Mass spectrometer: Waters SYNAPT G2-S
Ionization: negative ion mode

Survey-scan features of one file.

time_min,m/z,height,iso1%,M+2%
4.55,306.045,1.2e3,-,-
4.55,425.995,1.1e3,-,-
4.55,117.034,1.1e3,-,-
4.55,330.842,9.5e2,-,-
4.55,149.006,8.2e2,-,-
4.55,297.040,7.8e2,-,-
4.55,398.115,4.9e2,-,-
4.55,419.035,4.3e2,-,-
4.55,403.199,4.1e2,-,-
4.56,559.302,4.2e3,-,-
4.56,387.167,2.9e3,20,-
4.56,198.114,2.9e3,-,-
4.56,155.107,1.2e3,-,-
4.56,624.153,1.0e3,-,-
4.56,404.079,9.1e2,-,-
4.56,368.082,9.0e2,-,-
4.56,502.039,8.0e2,-,-
4.56,508.054,7.4e2,-,-
4.56,357.120,4.5e2,-,-
4.56,248.990,3.3e2,-,-
4.56,524.022,3.0e2,-,-
4.56,527.037,2.9e2,-,-
4.58,477.260,3.3e3,-,-
4.58,551.273,1.2e3,-,-
4.58,171.103,7.9e2,-,-
4.58,455.278,6.5e2,-,-
4.58,403.161,5.2e2,-,-
4.58,336.028,4.6e2,-,-
4.58,509.227,4.4e2,-,-
4.58,337.007,3.9e2,-,-
4.61,431.193,2.0e3,33,-
4.61,505.101,1.8e3,32,-
4.61,286.039,1.6e3,-,-
4.61,383.172,1.5e3,-,-
4.61,319.140,9.0e2,-,-
4.61,267.124,7.3e2,-,-
4.61,329.067,7.1e2,-,-
4.61,291.092,6.0e2,-,-
4.61,293.003,4.9e2,-,-
4.61,333.160,3.6e2,-,-
